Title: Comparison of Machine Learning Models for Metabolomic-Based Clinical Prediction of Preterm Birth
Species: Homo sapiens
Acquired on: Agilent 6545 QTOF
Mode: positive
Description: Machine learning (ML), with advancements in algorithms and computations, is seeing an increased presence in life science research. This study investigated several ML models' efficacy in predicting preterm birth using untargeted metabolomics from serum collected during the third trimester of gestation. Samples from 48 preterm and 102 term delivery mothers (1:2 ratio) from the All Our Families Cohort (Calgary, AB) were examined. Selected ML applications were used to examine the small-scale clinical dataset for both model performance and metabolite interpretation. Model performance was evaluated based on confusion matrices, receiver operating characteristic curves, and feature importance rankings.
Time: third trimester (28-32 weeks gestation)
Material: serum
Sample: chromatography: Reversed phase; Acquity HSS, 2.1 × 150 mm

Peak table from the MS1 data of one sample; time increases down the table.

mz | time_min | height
886.512 | 4.82 | 1.3e3
406.260 | 4.82 | 7.0e2
810.505 | 4.82 | 5.5e2
917.027 | 4.82 | 5.0e2
306.205 | 4.82 | 2.0e3
685.102 | 4.82 | 1.3e3
895.015 | 4.82 | 1.2e3
894.513 | 4.82 | 6.8e2
179.067 | 4.82 | 5.8e2
791.798 | 4.82 | 5.3e2
251.124 | 4.83 | 2.0e3
684.852 | 4.83 | 9.0e2
676.669 | 4.83 | 7.8e2
638.382 | 4.83 | 6.5e2
902.523 | 4.83 | 6.2e2
472.785 | 4.83 | 6.2e2
792.199 | 4.83 | 5.6e2
580.345 | 4.83 | 1.3e3
838.480 | 4.83 | 8.9e2
846.988 | 4.83 | 6.4e2
95.086 | 4.83 | 6.3e2
475.324 | 4.84 | 2.9e3
249.109 | 4.84 | 1.5e3
215.125 | 4.84 | 7.6e2
528.319 | 4.84 | 6.2e2
791.997 | 4.84 | 4.6e2
788.465 | 4.84 | 2.0e3
516.826 | 4.84 | 1.1e3
698.405 | 4.84 | 9.1e2
613.339 | 4.84 | 8.9e2
318.164 | 4.84 | 8.8e2
949.548 | 4.84 | 7.0e2
127.538 | 4.84 | 5.2e2
203.066 | 4.84 | 5.1e2
941.544 | 4.85 | 1.4e3
886.010 | 4.85 | 1.1e3
191.067 | 4.85 | 1.1e3
123.080 | 4.85 | 7.2e2
753.938 | 4.85 | 7.0e2
613.377 | 4.85 | 5.2e2
901.018 | 4.85 | 4.8e2
483.275 | 4.85 | 1.4e3
455.261 | 4.85 | 9.0e2
172.133 | 4.85 | 8.7e2
201.111 | 4.85 | 8.0e2
224.125 | 4.85 | 6.4e2
297.179 | 4.85 | 5.7e2
137.060 | 4.85 | 4.6e2
472.283 | 4.86 | 8.7e2
212.125 | 4.86 | 7.3e2
837.483 | 4.86 | 6.9e2
973.063 | 4.86 | 5.0e2
958.575 | 4.87 | 1.5e3
209.114 | 4.87 | 1.1e3
355.210 | 4.87 | 1.0e3
517.328 | 4.87 | 7.1e2
894.014 | 4.87 | 6.6e2
461.292 | 4.87 | 1.5e3
317.155 | 4.87 | 1.1e3
749.447 | 4.87 | 5.9e2
950.046 | 4.87 | 5.8e2
613.712 | 4.87 | 4.7e2
225.109 | 4.88 | 2.2e3
538.809 | 4.88 | 1.6e3
950.548 | 4.88 | 1.1e3
754.439 | 4.88 | 7.6e2
480.266 | 4.88 | 5.1e2
195.118 | 4.88 | 7.8e2
527.817 | 4.88 | 7.3e2
998.581 | 4.88 | 5.3e2
901.523 | 4.89 | 5.1e2
372.224 | 4.89 | 1.3e3
951.551 | 4.89 | 6.3e2
692.414 | 4.89 | 5.9e2
956.556 | 4.89 | 5.2e2
997.078 | 4.90 | 8.4e2
844.490 | 4.90 | 6.0e2
257.135 | 4.90 | 5.9e2
182.087 | 4.90 | 5.7e2
162.089 | 4.90 | 5.6e2
543.313 | 4.90 | 5.5e2
227.088 | 4.90 | 4.8e2
769.449 | 4.90 | 4.7e2
702.407 | 4.90 | 4.5e2
594.844 | 4.90 | 1.1e3
140.107 | 4.90 | 7.8e2
315.139 | 4.90 | 6.6e2
704.418 | 4.90 | 6.4e2
809.972 | 4.90 | 6.1e2
899.533 | 4.91 | 1.2e3
539.313 | 4.91 | 1.1e3
893.018 | 4.91 | 6.0e2
655.734 | 4.92 | 7.3e2
902.020 | 4.92 | 6.6e2
239.125 | 4.92 | 2.4e3
650.879 | 4.92 | 7.3e2
694.417 | 4.92 | 6.1e2
958.056 | 4.92 | 5.3e2
724.441 | 4.92 | 4.9e2
483.288 | 4.93 | 1.4e3
703.413 | 4.93 | 1.1e3
955.557 | 4.93 | 4.7e2
481.276 | 4.93 | 4.6e2
649.876 | 4.93 | 1.7e3
268.151 | 4.93 | 1.4e3
900.530 | 4.93 | 9.3e2
182.190 | 4.93 | 7.3e2
860.511 | 4.93 | 4.9e2
591.336 | 4.93 | 4.7e2
217.154 | 4.94 | 3.2e3
199.094 | 4.94 | 1.8e3
809.472 | 4.94 | 8.5e2
638.885 | 4.94 | 6.4e2
921.541 | 4.94 | 6.4e2
297.093 | 4.94 | 5.3e2
798.477 | 4.94 | 4.8e2
687.757 | 4.94 | 4.6e2
572.360 | 4.94 | 8.7e2
340.177 | 4.94 | 8.4e2
948.550 | 4.94 | 6.3e2
713.413 | 4.94 | 5.7e2
705.912 | 4.95 | 1.7e3
383.196 | 4.95 | 7.7e2
865.006 | 4.95 | 6.8e2
594.343 | 4.95 | 1.7e3
583.853 | 4.95 | 5.0e2
435.218 | 4.96 | 6.7e2
601.351 | 4.96 | 6.2e2
178.086 | 4.96 | 5.9e2
255.120 | 4.96 | 1.8e3
687.415 | 4.96 | 5.3e2
140.094 | 4.97 | 1.6e3
636.371 | 4.97 | 9.3e2
656.884 | 4.97 | 5.7e2
639.386 | 4.97 | 5.7e2
976.072 | 4.97 | 5.4e2
191.115 | 4.97 | 4.7e2
279.181 | 4.98 | 1.9e3
583.350 | 4.98 | 7.0e2
327.140 | 4.98 | 6.8e2
109.064 | 4.98 | 6.6e2
628.394 | 4.98 | 6.0e2
169.086 | 4.98 | 5.6e2
566.331 | 4.98 | 5.3e2
880.515 | 4.98 | 5.0e2
920.538 | 4.98 | 6.9e2
802.479 | 4.98 | 6.9e2
654.382 | 4.98 | 6.1e2
712.920 | 4.98 | 4.9e2
530.001 | 4.99 | 4.5e2
465.265 | 4.99 | 1.9e3
814.481 | 4.99 | 8.8e2
213.146 | 4.99 | 8.4e2
761.947 | 4.99 | 7.9e2
627.894 | 4.99 | 7.3e2
572.861 | 4.99 | 6.2e2
824.482 | 4.99 | 6.1e2
850.503 | 4.99 | 4.7e2
165.088 | 5.00 | 9.0e2
211.130 | 5.00 | 7.8e2
921.039 | 5.00 | 6.7e2
739.455 | 5.00 | 4.8e2
816.480 | 5.01 | 2.0e3
207.098 | 5.01 | 1.6e3
281.098 | 5.01 | 5.3e2
179.063 | 5.01 | 2.2e3
705.412 | 5.01 | 2.0e3
231.122 | 5.01 | 1.2e3
712.418 | 5.01 | 7.1e2
164.557 | 5.01 | 6.9e2
196.094 | 5.01 | 6.0e2
815.484 | 5.01 | 5.2e2
761.448 | 5.02 | 1.7e3
221.114 | 5.03 | 1.0e3
683.425 | 5.03 | 6.8e2
213.110 | 5.03 | 5.0e2
175.073 | 5.03 | 1.1e3
372.224 | 5.03 | 7.9e2
767.952 | 5.03 | 6.3e2
760.945 | 5.04 | 1.8e3
691.412 | 5.04 | 8.0e2
873.515 | 5.04 | 5.7e2
816.980 | 5.04 | 1.8e3
362.189 | 5.04 | 7.3e2
747.438 | 5.04 | 6.7e2
936.543 | 5.04 | 5.1e2
111.080 | 5.05 | 1.7e3
181.084 | 5.05 | 1.4e3
153.090 | 5.05 | 8.8e2
239.089 | 5.06 | 2.8e3
872.013 | 5.06 | 1.6e3
235.093 | 5.06 | 1.2e3
984.582 | 5.06 | 5.3e2
114.091 | 5.06 | 1.4e3
880.017 | 5.06 | 4.6e2
927.548 | 5.07 | 1.5e3
361.182 | 5.07 | 1.1e3
858.505 | 5.07 | 5.5e2
803.479 | 5.07 | 5.4e2
991.581 | 5.07 | 5.0e2
768.453 | 5.08 | 5.6e2
247.093 | 5.08 | 4.8e2
935.549 | 5.08 | 6.2e2
567.022 | 5.08 | 4.8e2
879.020 | 5.09 | 6.5e2
401.176 | 5.09 | 1.3e3
984.083 | 5.09 | 8.4e2
925.548 | 5.09 | 7.3e2
823.485 | 5.09 | 6.8e2
201.111 | 5.09 | 5.3e2
928.048 | 5.10 | 1.6e3
392.232 | 5.10 | 1.1e3
359.166 | 5.10 | 5.7e2
149.552 | 5.10 | 5.3e2
167.594 | 5.10 | 4.8e2
983.080 | 5.10 | 1.3e3
104.044 | 5.10 | 1.3e3
335.136 | 5.10 | 1.0e3
279.083 | 5.10 | 6.7e2
177.088 | 5.11 | 2.1e3
990.587 | 5.11 | 7.0e2
281.173 | 5.11 | 6.7e2
823.988 | 5.11 | 5.4e2
124.557 | 5.11 | 2.9e3
150.089 | 5.11 | 1.6e3
251.184 | 5.11 | 1.6e3
509.291 | 5.11 | 1.0e3
934.553 | 5.11 | 6.2e2
212.059 | 5.12 | 1.5e3
145.070 | 5.13 | 9.1e2
213.146 | 5.13 | 5.2e2
990.086 | 5.13 | 4.9e2
913.543 | 5.13 | 4.7e2
384.203 | 5.13 | 4.5e2
232.985 | 5.14 | 2.4e3
207.062 | 5.14 | 1.8e3
935.054 | 5.14 | 6.1e2
914.546 | 5.14 | 5.0e2
287.145 | 5.15 | 1.2e3
267.994 | 5.15 | 9.1e2
483.292 | 5.15 | 9.8e2
167.070 | 5.16 | 4.8e2
663.266 | 5.16 | 4.9e2
641.401 | 5.16 | 4.6e2
594.360 | 5.17 | 8.4e2
969.570 | 5.17 | 5.3e2
143.036 | 5.18 | 5.3e2
885.518 | 5.19 | 4.9e2
313.125 | 5.19 | 9.2e2
163.549 | 5.19 | 7.1e2
405.208 | 5.20 | 1.3e3
608.376 | 5.20 | 4.6e2
240.120 | 5.21 | 2.4e3
131.085 | 5.21 | 6.6e2
164.104 | 5.21 | 2.2e3
267.155 | 5.21 | 1.0e3
224.125 | 5.21 | 5.5e2
188.083 | 5.22 | 7.6e2
135.044 | 5.22 | 1.3e3
107.512 | 5.22 | 7.7e2
167.106 | 5.22 | 6.2e2
553.318 | 5.22 | 5.8e2
128.026 | 5.23 | 5.1e2
263.124 | 5.24 | 4.8e2
317.192 | 5.24 | 2.2e3
208.130 | 5.25 | 8.0e2
123.057 | 5.25 | 1.4e3
140.107 | 5.25 | 6.3e2
217.106 | 5.26 | 1.7e3
148.543 | 5.26 | 5.0e2
996.588 | 5.26 | 4.7e2
207.158 | 5.26 | 1.8e3
255.120 | 5.26 | 1.7e3
403.192 | 5.26 | 7.8e2
194.117 | 5.26 | 4.9e2
291.110 | 5.27 | 2.4e3
717.757 | 5.27 | 9.6e2
670.994 | 5.27 | 5.9e2
130.123 | 5.27 | 1.2e3
709.775 | 5.27 | 1.2e3
698.784 | 5.27 | 9.4e2
283.114 | 5.28 | 1.7e3
720.766 | 5.28 | 9.6e2
295.150 | 5.28 | 7.0e2
386.240 | 5.30 | 8.2e2
227.088 | 5.31 | 1.1e3
497.308 | 5.31 | 8.2e2
237.109 | 5.32 | 1.2e3
353.119 | 5.32 | 6.6e2
705.427 | 5.32 | 4.7e2
383.203 | 5.32 | 7.3e2
597.343 | 5.32 | 4.5e2
261.109 | 5.33 | 1.8e3
263.211 | 5.33 | 1.5e3
167.106 | 5.33 | 4.6e2
327.140 | 5.34 | 1.3e3
331.170 | 5.34 | 5.0e2
257.136 | 5.35 | 1.9e3
186.148 | 5.35 | 6.7e2
479.281 | 5.36 | 3.0e3
267.156 | 5.36 | 2.4e3
223.093 | 5.36 | 2.4e3
321.130 | 5.36 | 2.0e3
245.114 | 5.36 | 1.4e3
231.022 | 5.36 | 8.3e2
449.233 | 5.37 | 8.7e2
265.103 | 5.37 | 7.7e2
221.114 | 5.37 | 9.8e2
480.284 | 5.37 | 6.2e2
243.120 | 5.38 | 1.4e3
719.443 | 5.38 | 5.5e2
171.049 | 5.38 | 5.4e2
293.135 | 5.39 | 5.4e2
218.211 | 5.40 | 2.4e3
215.065 | 5.40 | 7.7e2
447.219 | 5.40 | 7.3e2
153.090 | 5.41 | 4.7e2
285.130 | 5.42 | 2.9e3
197.117 | 5.42 | 1.2e3
197.078 | 5.43 | 1.2e3
111.080 | 5.43 | 2.4e3
630.741 | 5.43 | 1.7e3
649.714 | 5.43 | 5.5e2
641.730 | 5.44 | 5.2e2
127.538 | 5.44 | 4.9e2
369.150 | 5.45 | 1.2e3
657.697 | 5.45 | 4.7e2
523.307 | 5.46 | 1.8e3
107.070 | 5.46 | 6.4e2
247.085 | 5.46 | 1.5e3
355.135 | 5.46 | 5.6e2
221.078 | 5.46 | 5.1e2
121.557 | 5.46 | 4.8e2
101.043 | 5.47 | 9.0e2
145.017 | 5.47 | 6.0e2
493.260 | 5.48 | 6.1e2
359.008 | 5.48 | 5.3e2
227.161 | 5.48 | 4.8e2
223.169 | 5.49 | 1.7e3
279.119 | 5.49 | 1.5e3
386.240 | 5.49 | 5.8e2
241.203 | 5.50 | 8.6e2
608.376 | 5.50 | 6.3e2
312.177 | 5.50 | 6.2e2
191.067 | 5.50 | 1.9e3
123.080 | 5.50 | 8.3e2
183.063 | 5.50 | 5.6e2
391.033 | 5.51 | 4.6e2
165.067 | 5.51 | 5.0e2
346.201 | 5.51 | 4.9e2
273.168 | 5.52 | 2.3e3
171.102 | 5.52 | 2.3e3
125.541 | 5.52 | 1.5e3
180.033 | 5.52 | 1.1e3
284.056 | 5.52 | 9.6e2
125.095 | 5.52 | 9.4e2
255.057 | 5.52 | 6.5e2
437.144 | 5.52 | 5.3e2
287.146 | 5.52 | 4.6e2
139.006 | 5.52 | 2.2e3
415.162 | 5.52 | 2.0e3
421.179 | 5.52 | 1.4e3
160.057 | 5.52 | 7.4e2
135.048 | 5.52 | 7.3e2
491.244 | 5.52 | 6.7e2
155.060 | 5.52 | 5.1e2
327.140 | 5.52 | 4.5e2
227.125 | 5.53 | 2.1e3
223.130 | 5.53 | 1.5e3
268.084 | 5.53 | 1.4e3
283.049 | 5.53 | 9.2e2
277.190 | 5.53 | 5.8e2
309.129 | 5.53 | 2.6e3
309.166 | 5.53 | 1.2e3
230.098 | 5.54 | 5.0e2
215.127 | 5.54 | 1.5e3
277.101 | 5.54 | 1.0e3
567.333 | 5.55 | 1.2e3
233.137 | 5.55 | 1.0e3
156.560 | 5.55 | 7.4e2
497.308 | 5.55 | 6.3e2
375.197 | 5.56 | 6.8e2
271.151 | 5.56 | 2.9e3
329.155 | 5.57 | 1.2e3
235.153 | 5.58 | 5.4e2
202.017 | 5.59 | 2.1e3
208.034 | 5.59 | 1.3e3
283.151 | 5.59 | 1.0e3
262.987 | 5.59 | 5.8e2
217.989 | 5.59 | 1.0e3
213.073 | 5.59 | 6.0e2
234.993 | 5.59 | 5.6e2
206.115 | 5.59 | 5.1e2
253.038 | 5.59 | 4.6e2
197.115 | 5.60 | 1.5e3
231.169 | 5.61 | 7.8e2
101.059 | 5.61 | 5.2e2
281.098 | 5.61 | 1.4e3
249.109 | 5.62 | 1.6e3
312.149 | 5.62 | 1.1e3
